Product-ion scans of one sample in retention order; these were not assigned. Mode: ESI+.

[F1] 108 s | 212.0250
185.0744 -> 5.9
169.9927 -> 8.1
169.0787 -> 6.5
169.0120 -> 5.5
168.9950 -> 4.8
168.0730 -> 4.4
167.9984 -> 100.0
167.0656 -> 17.6
166.9868 -> 4.7
165.9830 -> 20.2
141.0580 -> 8.0
140.9855 -> 4.6
140.0542 -> 25.5
136.0655 -> 6.5
136.0248 -> 48.1
135.0162 -> 91.3
133.1192 -> 4.2
124.0236 -> 37.0
122.0128 -> 4.9
113.0460 -> 4.4
111.0096 -> 4.3
110.0200 -> 7.2
109.0129 -> 21.6
108.0077 -> 15.8
102.0367 -> 6.9
92.0519 -> 14.1
80.0542 -> 7.4

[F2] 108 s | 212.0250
194.0133 -> 9.2
169.9946 -> 4.8
169.0010 -> 9.7
168.0891 -> 9.4
168.0716 -> 5.3
167.9980 -> 100.0
167.0660 -> 43.8
165.9855 -> 18.2
161.0367 -> 4.1
154.0634 -> 4.9
141.0535 -> 11.6
140.0547 -> 51.3
137.0194 -> 5.8
136.0253 -> 56.1
135.0178 -> 77.1
134.0131 -> 9.9
124.0202 -> 38.6
122.0154 -> 4.6
122.0019 -> 8.3
116.1115 -> 6.4
110.0183 -> 15.0
109.0111 -> 9.4
108.0065 -> 5.2
92.0531 -> 9.6
89.0432 -> 4.9

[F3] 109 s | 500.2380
500.2422 -> 100.0
470.1964 -> 15.1
425.7975 -> 4.1
353.1850 -> 15.4
352.1889 -> 79.0
351.1584 -> 4.7
350.1728 -> 6.2
348.2537 -> 3.5
336.1519 -> 7.4
334.1426 -> 4.0
324.1516 -> 11.8
323.1602 -> 16.5
323.1339 -> 13.3
322.1375 -> 28.7
321.1087 -> 3.9
320.1280 -> 4.2
307.1079 -> 6.7
191.0517 -> 7.5
107.0514 -> 18.2
103.0579 -> 15.2

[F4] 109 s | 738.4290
645.4263 -> 11.8
627.4166 -> 8.1
620.2995 -> 18.5
523.2707 -> 10.1
405.6933 -> 11.6
376.2039 -> 7.8
368.2831 -> 22.5
278.1578 -> 10.5
249.1676 -> 39.5
247.1127 -> 24.0
246.1285 -> 9.3
243.1174 -> 15.5
231.0987 -> 16.6
227.1407 -> 12.9
227.1212 -> 10.3
226.1241 -> 50.8
202.0901 -> 14.7
198.1312 -> 8.6
169.1352 -> 12.1
136.0789 -> 64.6
119.0496 -> 7.5
116.0924 -> 8.4
115.0896 -> 100.0
102.0596 -> 20.9
97.0810 -> 13.8
86.0983 -> 16.7
84.0488 -> 22.5
70.0698 -> 29.7

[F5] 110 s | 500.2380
500.2415 -> 100.0
471.2071 -> 4.6
380.1539 -> 3.6
353.2043 -> 13.1
352.1841 -> 55.1
350.1761 -> 12.0
337.1562 -> 4.5
336.1557 -> 17.6
335.1515 -> 4.6
334.1440 -> 15.0
324.1400 -> 3.7
323.1422 -> 26.3
323.1005 -> 6.1
322.3156 -> 4.7
322.1431 -> 36.1
318.1161 -> 6.9
309.1288 -> 5.8
308.1220 -> 6.0
301.9498 -> 4.1
229.1257 -> 3.8
162.0766 -> 4.8
144.0401 -> 8.1
142.0697 -> 3.6
135.0816 -> 12.3
120.0864 -> 4.8
107.0506 -> 8.4
103.0567 -> 25.7
102.0564 -> 5.7

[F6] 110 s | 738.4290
731.3522 -> 12.8
715.8986 -> 24.3
628.4194 -> 10.6
627.4146 -> 13.3
620.3146 -> 22.4
561.3026 -> 21.3
509.2784 -> 10.9
446.2141 -> 16.9
412.2299 -> 24.2
407.1987 -> 19.7
390.1925 -> 12.2
371.1736 -> 11.0
360.1941 -> 22.2
260.1450 -> 11.3
249.1631 -> 42.7
247.1129 -> 23.4
226.1211 -> 100.0
219.1193 -> 11.5
208.1123 -> 10.3
203.1126 -> 22.5
202.0813 -> 11.2
198.1278 -> 23.3
181.0979 -> 16.6
169.1375 -> 18.5
136.0796 -> 89.7
130.0547 -> 15.2
129.0693 -> 11.6
115.0903 -> 50.6

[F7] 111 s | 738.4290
714.3253 -> 10.6
620.3311 -> 8.5
596.2836 -> 13.2
558.3103 -> 8.5
523.2603 -> 14.8
416.7200 -> 8.6
390.1880 -> 11.3
389.1820 -> 13.8
343.1962 -> 16.4
305.1864 -> 7.8
267.2162 -> 10.7
265.1188 -> 13.5
260.1458 -> 7.8
249.1677 -> 22.3
247.1188 -> 10.5
232.1127 -> 28.9
227.1286 -> 7.6
226.1236 -> 61.1
198.1287 -> 25.8
181.1057 -> 12.2
136.0793 -> 60.5
124.1166 -> 13.1
116.0949 -> 15.4
115.0906 -> 100.0
102.0574 -> 43.6
86.0988 -> 15.2
84.0487 -> 34.7
70.0661 -> 33.1

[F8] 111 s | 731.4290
708.5153 -> 12.2
675.3074 -> 14.8
659.4435 -> 13.4
649.1558 -> 11.7
647.3389 -> 11.3
579.2897 -> 15.2
563.2685 -> 13.2
549.4243 -> 9.5
483.8022 -> 13.5
382.3076 -> 13.1
370.7554 -> 17.6
359.1454 -> 11.6
344.1751 -> 11.3
284.1203 -> 21.4
247.1133 -> 17.1
226.1269 -> 15.3
203.1037 -> 16.0
198.1249 -> 12.1
192.1060 -> 21.4
141.1064 -> 17.8
136.0777 -> 70.8
116.0876 -> 19.7
115.0894 -> 100.0
102.0595 -> 55.0
91.0584 -> 9.6
86.1025 -> 15.5
84.0455 -> 26.3
70.0697 -> 25.4

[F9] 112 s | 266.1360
185.0767 -> 25.1
168.0827 -> 5.8
168.0659 -> 6.7
167.0643 -> 100.0
141.0529 -> 7.4
140.0531 -> 67.1
136.0647 -> 40.6
119.0370 -> 19.8

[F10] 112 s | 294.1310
269.1074 -> 19.2
268.1078 -> 11.5
258.8856 -> 11.1
252.0739 -> 6.3
251.0161 -> 7.6
241.0976 -> 5.7
221.1086 -> 9.6
207.0910 -> 13.7
204.0873 -> 6.5
185.0766 -> 14.8
181.0771 -> 7.6
177.0154 -> 6.8
172.0503 -> 11.5
168.0651 -> 15.2
167.0661 -> 100.0
141.0542 -> 5.9
141.0410 -> 6.3
140.0600 -> 15.2
135.0835 -> 5.4
132.0499 -> 5.4
131.0739 -> 5.7
129.1010 -> 17.2
122.0905 -> 5.9
116.0490 -> 8.1
101.0266 -> 8.5
92.1046 -> 5.9
70.0697 -> 5.4
65.0413 -> 7.0

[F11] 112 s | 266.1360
185.0770 -> 11.4
181.0857 -> 7.5
168.0683 -> 9.3
167.0648 -> 100.0
141.0583 -> 4.4
140.0530 -> 74.4
137.0675 -> 4.9
136.0638 -> 50.7
127.0569 -> 4.3
119.0422 -> 12.6
118.0700 -> 6.4

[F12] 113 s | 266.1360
185.0750 -> 12.8
168.0657 -> 7.8
167.0647 -> 100.0
166.0557 -> 7.0
141.0532 -> 7.5
140.0530 -> 54.8
136.0652 -> 30.3
119.0377 -> 6.8

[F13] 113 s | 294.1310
278.8931 -> 8.8
268.0956 -> 9.7
232.1107 -> 7.3
218.9205 -> 30.7
210.8844 -> 5.3
200.9182 -> 19.2
186.8659 -> 6.6
186.0521 -> 6.4
185.0759 -> 16.5
181.0674 -> 15.0
178.0363 -> 6.4
168.0677 -> 34.2
167.8630 -> 10.4
167.0619 -> 100.0
152.0656 -> 5.1
140.0523 -> 21.4
137.1075 -> 11.0
135.0290 -> 5.7
130.0737 -> 13.9
115.0649 -> 4.9
113.0447 -> 4.9
106.0768 -> 5.5
106.0670 -> 4.9
93.0529 -> 7.3
92.0606 -> 10.4
91.0606 -> 7.7
86.0975 -> 4.9
71.0777 -> 5.1

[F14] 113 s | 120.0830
118.0574 -> 4.2
103.0554 -> 46.3
93.0768 -> 5.0
91.0556 -> 29.6
78.0464 -> 6.9
78.0345 -> 11.9
77.0425 -> 100.0
65.0424 -> 7.5

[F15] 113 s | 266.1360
199.0640 -> 13.6
185.0750 -> 18.9
168.0704 -> 14.8
167.0649 -> 100.0
140.0535 -> 82.9
137.0735 -> 4.0
136.0671 -> 76.2
132.9067 -> 7.1
119.0406 -> 17.0
113.0404 -> 5.4
94.0444 -> 4.5
87.0214 -> 8.1

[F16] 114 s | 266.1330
186.0708 -> 4.2
185.0818 -> 4.3
167.0641 -> 63.2
166.0580 -> 6.7
165.2084 -> 7.4
141.0571 -> 6.6
140.0542 -> 29.9
137.0750 -> 4.2
136.0663 -> 100.0
135.0834 -> 4.6
119.0394 -> 10.8
107.0536 -> 12.2

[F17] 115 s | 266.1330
199.9371 -> 4.1
198.9413 -> 6.3
180.9289 -> 5.3
173.0821 -> 4.8
168.0650 -> 8.8
167.0665 -> 40.9
166.0667 -> 4.7
140.0576 -> 40.8
137.0717 -> 6.0
136.0679 -> 100.0
135.0792 -> 4.2
119.0397 -> 32.7
94.0421 -> 5.9
86.0632 -> 5.6

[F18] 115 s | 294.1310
263.8512 -> 17.2
252.1114 -> 24.5
249.0726 -> 17.2
227.1741 -> 35.8
210.9242 -> 17.2
198.9361 -> 25.2
185.0770 -> 31.8
184.0902 -> 27.1
181.0767 -> 14.6
173.8293 -> 27.1
167.0679 -> 100.0
146.0602 -> 18.5
141.0542 -> 14.6
140.0538 -> 60.9
136.0719 -> 19.9
132.0424 -> 23.8
130.0660 -> 54.3
125.1082 -> 24.5
113.1065 -> 18.5
107.0507 -> 15.2
105.0719 -> 14.6
103.0607 -> 19.9
91.0578 -> 15.2
91.0021 -> 24.5
90.0486 -> 14.6
86.0660 -> 17.2
79.0584 -> 15.2
78.9936 -> 19.2

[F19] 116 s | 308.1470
250.9058 -> 4.4
228.8864 -> 6.5
227.8890 -> 29.1
211.8727 -> 5.0
210.8815 -> 15.2
209.8784 -> 100.0
207.8880 -> 4.7
167.0667 -> 11.5
140.0652 -> 4.1

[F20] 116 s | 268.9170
197.0743 -> 4.3
195.0518 -> 16.1
185.0761 -> 11.9
167.0647 -> 18.0
144.0506 -> 10.8
140.0553 -> 23.9
136.0655 -> 100.0
119.0350 -> 13.2
106.0502 -> 4.1
86.1100 -> 4.1
86.0724 -> 12.0

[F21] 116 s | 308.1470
250.9078 -> 4.8
245.8993 -> 4.9
227.8896 -> 28.3
225.8884 -> 4.2
210.8852 -> 18.0
209.8790 -> 100.0
167.0649 -> 15.8

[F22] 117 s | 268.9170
227.0845 -> 10.8
225.0764 -> 19.2
224.0077 -> 4.5
206.0745 -> 4.3
198.9436 -> 7.8
195.0623 -> 7.5
190.0084 -> 6.0
185.0714 -> 13.0
183.1508 -> 4.5
183.0552 -> 4.8
182.1036 -> 6.2
169.0760 -> 4.7
167.0667 -> 23.5
144.0467 -> 41.3
140.0553 -> 13.0
137.0679 -> 10.8
136.0670 -> 100.0
127.0463 -> 4.0
119.0378 -> 15.2
116.0508 -> 21.7
114.0355 -> 6.2
93.0516 -> 4.3
86.0987 -> 4.7
84.0479 -> 5.2
81.0699 -> 4.7
72.0831 -> 6.2

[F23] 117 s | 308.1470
245.8967 -> 7.1
228.8947 -> 7.8
227.8887 -> 36.5
211.8768 -> 5.8
210.8815 -> 17.7
209.8786 -> 100.0
207.8827 -> 5.7
167.0642 -> 17.2

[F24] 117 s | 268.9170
225.0626 -> 4.0
195.0573 -> 6.7
180.9158 -> 10.7
167.0670 -> 36.3
148.9309 -> 6.4
144.0517 -> 9.7
140.0531 -> 4.1
137.0660 -> 8.9
136.0648 -> 100.0
119.0388 -> 34.6
116.0506 -> 13.9
94.0422 -> 17.7
92.0354 -> 4.3
91.0561 -> 14.3
85.9499 -> 4.3
81.0694 -> 8.2
74.0614 -> 4.4

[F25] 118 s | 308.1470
250.9051 -> 4.6
228.8905 -> 8.3
227.8898 -> 30.1
211.8769 -> 5.4
210.8851 -> 15.8
209.8782 -> 100.0
207.8850 -> 8.0
185.0770 -> 4.9
168.0668 -> 4.1
167.0652 -> 9.7
140.0535 -> 5.2

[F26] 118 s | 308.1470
268.9174 -> 4.0
245.9013 -> 7.9
228.8944 -> 4.2
227.8891 -> 23.7
211.8862 -> 4.2
210.8809 -> 26.0
209.8780 -> 100.0
207.8857 -> 4.8
167.0638 -> 14.4

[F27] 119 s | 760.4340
690.4620 -> 16.4
655.3712 -> 23.2
652.3112 -> 19.9
620.3165 -> 16.4
588.3044 -> 33.7
531.2532 -> 18.3
389.1912 -> 17.2
389.1748 -> 42.8
344.1550 -> 31.8
303.2206 -> 18.9
282.2863 -> 41.8
249.1681 -> 21.8
248.1138 -> 15.0
247.1149 -> 30.0
237.1290 -> 14.4
231.1955 -> 14.8
231.1043 -> 28.3
227.1267 -> 25.0
226.1228 -> 100.0
203.1201 -> 18.9
183.1196 -> 15.6
140.0694 -> 15.2
136.0825 -> 76.8
115.0912 -> 74.1
102.0598 -> 21.4
86.0999 -> 27.3
84.0457 -> 56.4
70.0681 -> 39.0

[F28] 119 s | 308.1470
268.9139 -> 4.5
228.8914 -> 8.9
227.8899 -> 26.0
211.8788 -> 5.8
210.8833 -> 10.1
209.8789 -> 100.0
207.8836 -> 6.3
185.0771 -> 4.3
167.0668 -> 12.7

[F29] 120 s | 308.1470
250.9068 -> 5.8
228.8888 -> 5.3
227.8877 -> 35.8
211.8765 -> 5.5
210.8824 -> 19.8
209.8795 -> 100.0
167.0666 -> 4.7

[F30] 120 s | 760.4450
689.4498 -> 29.4
620.3002 -> 22.6
523.2597 -> 12.7
431.1763 -> 14.0
412.2280 -> 23.8
394.1543 -> 12.9
389.1689 -> 16.5
371.1747 -> 14.7
326.1528 -> 15.2
282.2908 -> 22.9
268.1516 -> 31.4
265.2580 -> 12.7
249.1699 -> 20.0
247.1185 -> 19.0
245.1399 -> 21.5
243.1139 -> 16.5
233.1478 -> 21.9
226.1238 -> 100.0
209.1245 -> 22.4
203.1037 -> 33.7
198.1311 -> 18.6
162.0630 -> 13.8
136.0778 -> 78.5
135.0832 -> 60.8
115.0898 -> 81.9
111.0774 -> 13.8
102.0587 -> 32.8
86.1003 -> 37.5

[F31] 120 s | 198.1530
186.0832 -> 8.7
169.0782 -> 11.2
158.9627 -> 5.3
157.0651 -> 8.4
157.0569 -> 6.4
156.9712 -> 22.6
143.0663 -> 5.0
140.9508 -> 5.0
139.9594 -> 5.0
139.0463 -> 11.9
138.9555 -> 100.0
135.9449 -> 6.8
129.0760 -> 5.3
121.0650 -> 11.0
116.0678 -> 5.0
111.0469 -> 6.2
107.0647 -> 6.8
78.9865 -> 16.4
72.9398 -> 23.3
71.0868 -> 6.4

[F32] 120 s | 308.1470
268.9152 -> 5.9
228.8906 -> 5.1
227.8903 -> 26.9
210.8817 -> 16.8
209.8791 -> 100.0
207.8846 -> 6.3

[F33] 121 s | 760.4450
729.3469 -> 9.7
705.3439 -> 10.9
628.3730 -> 13.9
602.3028 -> 13.5
588.3046 -> 9.7
522.2588 -> 13.3
484.2519 -> 13.5
389.1877 -> 13.7
374.2007 -> 9.7
315.1841 -> 15.1
283.1613 -> 16.8
282.2844 -> 23.3
250.1706 -> 14.1
250.0602 -> 13.2
249.1673 -> 51.3
232.1079 -> 10.1
231.1055 -> 10.9
227.1242 -> 13.7
226.1233 -> 46.7
198.1294 -> 20.2
148.0619 -> 9.9
136.0801 -> 33.9
135.0843 -> 28.6
115.0882 -> 100.0
102.0591 -> 30.9
86.0983 -> 9.9
84.0486 -> 16.2
70.0686 -> 18.3

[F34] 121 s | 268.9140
236.1028 -> 5.1
199.1281 -> 4.1
198.9376 -> 4.8
145.1098 -> 4.3
138.9747 -> 4.5
137.0713 -> 16.8
137.0622 -> 4.9
136.0655 -> 100.0
119.0349 -> 60.5
114.0548 -> 4.3
110.0753 -> 4.3
94.0455 -> 4.6

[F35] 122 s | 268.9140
220.1762 -> 4.1
198.9445 -> 4.6
198.9300 -> 9.0
195.0941 -> 8.5
181.0862 -> 5.5
180.9406 -> 5.5
168.0759 -> 4.5
168.0581 -> 4.8
167.0674 -> 4.4
155.0617 -> 7.4
146.0613 -> 4.9
140.0281 -> 4.6
137.0672 -> 4.4
136.0651 -> 100.0
121.0882 -> 9.5
119.0364 -> 52.5
118.0950 -> 4.4
116.9880 -> 5.6
107.0965 -> 4.4
104.0598 -> 7.8
100.9344 -> 4.9
96.0475 -> 4.1
93.0510 -> 10.6
92.0272 -> 4.4
67.0604 -> 4.1

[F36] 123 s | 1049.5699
997.5168 -> 21.6
996.5271 -> 26.3
970.5239 -> 24.0
798.4473 -> 21.5
632.3987 -> 17.7
574.1849 -> 17.5
565.3264 -> 19.6
556.3788 -> 17.0
521.3389 -> 20.3
520.3503 -> 27.0
476.1801 -> 31.4
424.3193 -> 21.6
406.3105 -> 47.6
368.2690 -> 22.1
365.1488 -> 25.9
351.2682 -> 17.2
347.1387 -> 16.5
330.1171 -> 28.0
320.1282 -> 30.7
314.1059 -> 17.7
313.2863 -> 40.2
304.1232 -> 18.2
278.1194 -> 50.1
272.2549 -> 26.6
263.1125 -> 16.8
212.2421 -> 100.0
171.0785 -> 24.2
136.0791 -> 34.1

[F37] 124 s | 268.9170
226.0793 -> 6.0
222.1388 -> 9.4
219.0947 -> 5.5
200.9278 -> 5.3
199.9220 -> 8.9
198.9324 -> 17.7
196.9771 -> 6.0
184.9220 -> 5.0
181.9267 -> 6.2
181.0893 -> 23.6
175.0967 -> 8.5
167.0757 -> 12.6
167.0638 -> 6.4
155.0814 -> 6.4
140.0556 -> 5.3
137.0730 -> 11.6
137.0600 -> 24.5
136.0662 -> 100.0
130.0694 -> 6.7
121.1038 -> 6.0
119.0417 -> 29.4
119.0335 -> 6.2
109.0557 -> 5.0

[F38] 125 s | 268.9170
267.0966 -> 4.5
229.0872 -> 5.0
227.0738 -> 7.2
198.9303 -> 4.5
189.1232 -> 5.2
172.0862 -> 7.9
156.9964 -> 4.5
155.0600 -> 4.5
154.0079 -> 4.5
142.0707 -> 4.8
140.0496 -> 5.8
140.0109 -> 4.8
137.0681 -> 10.5
136.0667 -> 100.0
120.0414 -> 5.8
119.0373 -> 28.7
111.0502 -> 5.8
109.0481 -> 5.2
103.9618 -> 5.8
102.0466 -> 8.7
94.0395 -> 4.5
92.0269 -> 13.2
83.0644 -> 4.8
67.9384 -> 7.9

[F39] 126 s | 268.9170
199.9291 -> 7.0
198.9390 -> 5.8
181.9975 -> 5.3
167.0686 -> 5.6
144.1769 -> 13.5
144.0391 -> 5.1
141.0473 -> 5.1
140.0501 -> 10.4
137.0644 -> 16.9
136.0671 -> 100.0
134.0943 -> 6.7
123.0622 -> 13.0
119.0335 -> 24.6
116.0577 -> 5.1
114.0514 -> 5.8
114.0386 -> 5.3
110.0767 -> 10.7
99.0588 -> 5.3
86.0881 -> 12.8

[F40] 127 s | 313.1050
278.8880 -> 4.9
211.8825 -> 7.4
209.8765 -> 4.8
145.0496 -> 11.7
144.0480 -> 100.0
116.0526 -> 25.1

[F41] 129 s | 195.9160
156.9635 -> 4.6
154.0779 -> 8.3
140.0491 -> 4.4
139.9526 -> 5.1
138.9577 -> 100.0
128.0670 -> 10.4
120.9393 -> 18.6
119.0503 -> 6.0
117.1004 -> 4.4
113.9707 -> 9.4
109.0485 -> 8.7
96.9640 -> 9.4
81.1035 -> 5.6
81.0723 -> 9.0
77.0380 -> 4.4
74.9409 -> 5.6
72.9451 -> 9.2
72.9377 -> 9.4
60.9885 -> 6.5

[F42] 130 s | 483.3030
370.2171 -> 64.0
338.2304 -> 40.4
326.9588 -> 22.2
310.2296 -> 26.0
284.9709 -> 19.5
282.1669 -> 19.8
281.2072 -> 30.6
251.1620 -> 33.6
225.1423 -> 100.0
223.1293 -> 30.7
213.1406 -> 45.0
212.0904 -> 22.5
198.1311 -> 40.1
197.1255 -> 19.0
197.0777 -> 21.1
196.1155 -> 48.7
196.0977 -> 17.7
182.0878 -> 31.4
181.0988 -> 20.6
180.0866 -> 35.2
170.0993 -> 21.4
168.0854 -> 34.4
167.0651 -> 23.0
157.0732 -> 22.5
156.0867 -> 31.4
130.0671 -> 91.3
129.0719 -> 22.8
100.0826 -> 17.6

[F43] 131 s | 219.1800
219.1787 -> 48.4
204.1498 -> 32.8
203.1443 -> 72.1
188.1256 -> 30.3
174.1053 -> 23.7
170.1213 -> 21.2
170.1112 -> 15.3
158.0724 -> 14.2
147.1174 -> 13.9
147.0811 -> 21.2
145.1069 -> 37.6
143.0857 -> 13.4
142.0795 -> 18.4
141.0704 -> 20.3
138.9674 -> 18.7
133.1025 -> 72.7
131.0879 -> 27.6
131.0735 -> 13.9
129.0714 -> 31.4
128.0609 -> 34.9
121.1085 -> 100.0
119.0878 -> 91.6
118.0767 -> 17.5
117.0707 -> 13.4
115.0563 -> 52.1
105.0731 -> 90.5
103.0587 -> 13.9
91.0596 -> 45.1

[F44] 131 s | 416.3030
220.1831 -> 15.0
219.1802 -> 100.0
204.1507 -> 4.3
203.1485 -> 40.1
91.0574 -> 4.5

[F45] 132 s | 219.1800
219.1805 -> 39.8
204.1513 -> 18.3
203.1488 -> 100.0
187.1201 -> 25.2
175.1565 -> 11.0
173.0983 -> 19.0
170.1146 -> 19.8
164.1150 -> 11.7
161.1382 -> 18.9
161.1011 -> 24.0
147.1194 -> 11.1
145.1061 -> 54.4
145.0626 -> 15.7
144.0932 -> 22.2
143.0869 -> 13.7
134.1095 -> 18.6
133.1067 -> 55.6
131.0842 -> 16.9
130.0709 -> 12.5
129.0744 -> 11.1
121.1022 -> 28.7
120.0981 -> 16.9
119.0903 -> 76.2
117.0734 -> 25.5
115.0593 -> 26.8
105.0738 -> 56.0
103.0547 -> 12.0
91.0583 -> 44.4

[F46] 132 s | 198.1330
186.0789 -> 4.9
184.0827 -> 6.4
169.0748 -> 5.1
166.0717 -> 4.7
157.9789 -> 4.5
156.9681 -> 4.7
151.0638 -> 4.5
142.0783 -> 17.2
140.9445 -> 4.5
139.9607 -> 5.9
139.9532 -> 4.3
138.9528 -> 100.0
129.0796 -> 4.5
128.1179 -> 5.3
100.0727 -> 4.3
92.0606 -> 9.0
91.0576 -> 83.6
89.9410 -> 5.3
80.9857 -> 23.6
72.9868 -> 5.3
63.0274 -> 6.1

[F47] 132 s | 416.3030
220.1834 -> 15.0
219.1798 -> 100.0
204.1518 -> 4.5
203.1480 -> 40.2

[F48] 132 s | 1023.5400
1023.5325 -> 100.0
911.4465 -> 16.9
910.4433 -> 34.7
813.3922 -> 5.0
768.4441 -> 1.5
767.3911 -> 1.9
756.3750 -> 2.9
699.3221 -> 1.6
649.3552 -> 2.5
613.3018 -> 1.9
405.2158 -> 2.9

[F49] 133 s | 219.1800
219.1795 -> 28.5
203.1494 -> 84.8
189.1278 -> 23.1
187.1125 -> 27.9
170.1123 -> 25.0
159.1233 -> 12.4
159.0881 -> 14.4
155.0888 -> 29.1
147.1252 -> 25.7
147.0885 -> 13.2
145.1046 -> 33.8
134.1110 -> 17.3
133.1064 -> 37.5
131.0868 -> 12.7
129.0718 -> 28.0
128.0659 -> 48.4
122.9497 -> 12.9
121.1036 -> 71.0
120.9557 -> 21.2
119.0878 -> 74.8
118.0811 -> 13.4
115.0587 -> 29.2
107.0860 -> 28.6
106.0785 -> 12.2
105.0739 -> 100.0
103.0561 -> 17.7
93.0732 -> 17.0
91.0588 -> 77.4

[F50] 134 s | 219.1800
219.1800 -> 20.7
203.1475 -> 91.7
187.1191 -> 38.7
180.0885 -> 17.1
178.0609 -> 36.0
175.1121 -> 21.6
173.0924 -> 50.9
161.1402 -> 55.4
155.0872 -> 41.9
145.1063 -> 33.3
143.0800 -> 17.1
143.0723 -> 18.9
141.9406 -> 27.9
138.9674 -> 60.4
129.0741 -> 37.8
122.9586 -> 16.2
121.1102 -> 30.2
121.1003 -> 70.5
120.9854 -> 16.7
119.0893 -> 100.0
117.0717 -> 66.7
115.0562 -> 22.5
105.0750 -> 83.3
104.0536 -> 24.8
93.0715 -> 36.9
91.0584 -> 61.3
81.0731 -> 19.4
77.0419 -> 27.9

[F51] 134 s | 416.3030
220.1836 -> 11.4
219.1799 -> 100.0
204.1505 -> 4.3
203.1485 -> 32.2
